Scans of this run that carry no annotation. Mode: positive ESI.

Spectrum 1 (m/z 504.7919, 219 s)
ms2 = [
    (236.132,1000),
    (502.295,428),
    (229.159,418),
    (485.267,310),
    (137.064,257),
    (279.139,230),
    (237.136,212),
    (120.086,197),
    (86.102,176),
    (110.077,153),
    (486.273,135),
    (250.147,120),
    (215.142,109),
    (205.101,106),
    (159.097,105),
    (70.071,100),
    (230.163,94),
    (185.170,92),
    (307.205,89),
    (187.148,82),
    (199.184,81),
    (179.075,79),
    (324.230,78),
    (243.139,76),
    (323.087,75),
    (235.147,74),
    (183.154,69),
    (214.160,67),
    (263.143,66),
    (201.126,64),
    (277.123,64),
    (173.135,61),
    (306.223,57),
    (226.040,56),
    (197.131,55),
    (166.091,54)
]

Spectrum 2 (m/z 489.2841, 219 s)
ms2 = [
    (199.148,1000),
    (145.066,550),
    (120.086,508),
    (227.143,396),
    (116.076,355),
    (86.103,312),
    (263.143,264),
    (171.154,206),
    (231.137,187),
    (98.101,154),
    (233.168,125),
    (200.151,106),
    (70.071,90),
    (229.159,86),
    (136.081,78),
    (121.089,64),
    (88.081,54),
    (129.106,54),
    (147.118,51),
    (228.144,51),
    (155.122,48),
    (183.119,47),
    (259.131,47),
    (110.076,45),
    (260.203,43),
    (201.128,41),
    (171.120,41),
    (118.055,40),
    (264.145,39),
    (227.107,37),
    (130.069,37),
    (261.165,36),
    (374.215,36),
    (187.149,34),
    (146.071,34),
    (345.143,33)
]

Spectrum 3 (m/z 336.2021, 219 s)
ms2 = [
    (120.086,1000),
    (143.123,497),
    (86.101,435),
    (110.076,249),
    (166.091,128),
    (103.060,112),
    (177.107,104),
    (147.121,102),
    (116.074,99),
    (93.075,98),
    (121.091,97),
    (84.086,92),
    (136.082,85),
    (91.061,80),
    (208.067,78),
    (70.070,77),
    (158.103,73),
    (159.099,73),
    (245.111,73),
    (274.187,71),
    (302.179,70),
    (176.112,69),
    (176.078,60),
    (145.105,60),
    (72.089,59),
    (133.104,55),
    (146.066,54),
    (131.075,53),
    (244.169,52),
    (171.115,52),
    (257.113,52),
    (148.079,51),
    (130.090,51),
    (203.122,51),
    (203.078,50),
    (156.083,49)
]

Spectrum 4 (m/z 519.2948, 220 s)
ms2 = [
    (211.148,1000),
    (263.143,638),
    (120.086,619),
    (116.075,599),
    (239.143,411),
    (229.159,352),
    (86.102,242),
    (231.174,220),
    (173.132,199),
    (257.153,181),
    (212.151,166),
    (118.090,147),
    (264.146,116),
    (201.127,106),
    (183.154,84),
    (259.168,79),
    (159.096,66),
    (240.145,64),
    (121.088,56),
    (206.120,53),
    (136.080,53),
    (207.085,50),
    (386.212,49),
    (230.161,46),
    (100.081,41),
    (98.065,38),
    (406.236,35),
    (320.171,34),
    (171.117,33),
    (117.079,33),
    (110.077,32),
    (258.154,31),
    (159.118,30),
    (103.059,29),
    (137.064,28),
    (147.116,27)
]

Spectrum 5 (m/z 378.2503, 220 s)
ms2 = [
    (120.086,1000),
    (86.102,813),
    (185.169,579),
    (217.139,242),
    (187.148,224),
    (72.086,180),
    (176.112,174),
    (70.070,173),
    (229.159,159),
    (166.091,158),
    (172.119,151),
    (213.164,136),
    (233.155,129),
    (263.143,107),
    (110.077,105),
    (221.131,101),
    (121.088,100),
    (132.106,78),
    (104.058,73),
    (376.167,68),
    (84.086,62),
    (169.137,59),
    (159.095,57),
    (265.157,54),
    (303.146,53),
    (219.150,51),
    (304.150,50),
    (87.105,47),
    (107.090,46),
    (279.175,44),
    (121.068,41),
    (331.170,41),
    (205.094,41),
    (116.073,39),
    (332.173,39),
    (149.064,38)
]

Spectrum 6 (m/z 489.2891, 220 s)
ms2 = [
    (199.148,1000),
    (145.065,822),
    (120.086,427),
    (263.143,301),
    (227.142,280),
    (116.076,242),
    (171.154,223),
    (86.102,221),
    (200.150,152),
    (229.157,139),
    (136.080,116),
    (201.127,112),
    (110.076,99),
    (98.102,93),
    (159.095,91),
    (233.165,79),
    (173.133,66),
    (70.071,65),
    (84.086,59),
    (213.090,58),
    (185.096,58),
    (231.139,57),
    (121.088,55),
    (72.087,53),
    (130.092,52),
    (116.039,50),
    (155.122,50),
    (171.119,50),
    (260.202,46),
    (146.068,45),
    (215.146,45),
    (228.143,45),
    (327.133,45),
    (162.028,44),
    (227.111,41),
    (129.106,38)
]

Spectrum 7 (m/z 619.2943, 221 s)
ms2 = [
    (201.127,1000),
    (540.007,797),
    (159.096,466),
    (263.143,396),
    (416.228,391),
    (579.291,319),
    (229.122,306),
    (477.991,285),
    (558.019,279),
    (295.167,250),
    (86.102,230),
    (313.178,212),
    (577.309,203),
    (120.085,199),
    (455.991,198),
    (116.076,182),
    (399.200,180),
    (344.149,170),
    (475.997,165),
    (293.153,148),
    (323.165,142),
    (265.158,140),
    (274.123,140),
    (393.975,124),
    (415.975,117),
    (302.118,114),
    (183.117,112),
    (136.081,109),
    (331.189,106),
    (417.228,105),
    (264.149,103),
    (202.129,103),
    (247.133,102),
    (199.186,101),
    (279.140,98),
    (413.977,97)
]

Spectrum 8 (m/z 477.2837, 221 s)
ms2 = [
    (187.148,1000),
    (120.085,417),
    (116.075,298),
    (263.143,297),
    (215.143,284),
    (188.151,111),
    (354.230,87),
    (86.102,74),
    (264.146,59),
    (193.126,53),
    (126.026,44),
    (142.127,42),
    (147.121,39),
    (175.116,38),
    (121.089,35),
    (101.076,35),
    (216.147,33),
    (143.122,31),
    (157.106,23),
    (221.133,22),
    (117.078,20),
    (362.209,18),
    (169.137,15),
    (70.072,15),
    (85.034,15),
    (103.059,15),
    (355.236,14),
    (144.106,14),
    (165.133,14),
    (249.129,12),
    (353.246,12),
    (136.080,11),
    (119.090,11),
    (74.067,11)
]

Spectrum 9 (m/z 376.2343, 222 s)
ms2 = [
    (263.143,1000),
    (120.085,831),
    (229.159,400),
    (86.102,312),
    (70.071,297),
    (303.146,238),
    (217.140,162),
    (264.147,113),
    (185.169,96),
    (183.154,78),
    (110.076,78),
    (279.174,76),
    (188.074,73),
    (245.134,68),
    (137.063,68),
    (159.097,54),
    (233.169,53),
    (172.120,52),
    (121.087,44),
    (166.091,41),
    (211.149,41),
    (205.089,39),
    (230.163,38),
    (169.136,35),
    (187.149,35),
    (111.085,34),
    (148.080,33),
    (104.057,32),
    (87.105,32),
    (219.151,32),
    (176.113,30),
    (221.134,30),
    (132.105,30),
    (146.065,29),
    (126.025,29),
    (304.148,29)
]

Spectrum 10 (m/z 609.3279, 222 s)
ms2 = [
    (263.142,1000),
    (206.106,884),
    (265.158,796),
    (293.153,541),
    (319.190,437),
    (283.168,431),
    (116.076,399),
    (301.178,327),
    (347.184,286),
    (120.086,274),
    (440.222,247),
    (249.126,245),
    (311.164,232),
    (397.247,232),
    (221.132,207),
    (188.096,199),
    (264.146,168),
    (329.174,167),
    (215.142,155),
    (266.162,139),
    (170.086,123),
    (187.147,117),
    (281.155,105),
    (253.159,93),
    (267.138,92),
    (136.080,92),
    (555.279,91),
    (207.111,90),
    (239.142,86),
    (494.255,85),
    (86.102,84),
    (211.147,83),
    (284.172,83),
    (294.157,82),
    (396.196,82),
    (348.188,71)
]

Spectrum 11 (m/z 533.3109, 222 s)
ms2 = [
    (263.143,1000),
    (245.154,899),
    (225.163,840),
    (116.075,545),
    (253.158,492),
    (120.086,458),
    (132.070,385),
    (273.149,311),
    (243.174,197),
    (86.102,178),
    (130.091,164),
    (264.146,152),
    (112.080,150),
    (226.167,123),
    (271.170,93),
    (246.157,71),
    (400.225,69),
    (70.071,54),
    (227.143,51),
    (254.159,48),
    (201.126,47),
    (159.085,43),
    (86.065,39),
    (121.090,37),
    (215.143,37),
    (133.072,36),
    (197.168,35),
    (420.214,34),
    (117.078,33),
    (169.102,33),
    (244.173,32),
    (233.167,32),
    (147.119,28),
    (110.076,28),
    (229.159,28),
    (140.075,27)
]

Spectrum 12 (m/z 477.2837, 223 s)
ms2 = [
    (187.148,1000),
    (120.085,399),
    (116.075,310),
    (263.143,305),
    (215.143,278),
    (188.152,111),
    (264.146,50),
    (86.102,50),
    (142.127,49),
    (216.146,39),
    (101.076,38),
    (121.089,34),
    (143.123,26),
    (354.231,22),
    (362.210,20),
    (117.079,19),
    (126.027,14),
    (70.072,13),
    (169.138,10)
]

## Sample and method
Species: Mus musculus
MS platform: impact
Sample: treatment: uninfected control; health: healthy; latitude and longitude as deposited: 32.84 N, 117.26 W; extract: 50% methanol; method: LC-MS C18 positive ESI, maXis Impact; time: day 49 post-infection; infection phase: post; material: feces
Repository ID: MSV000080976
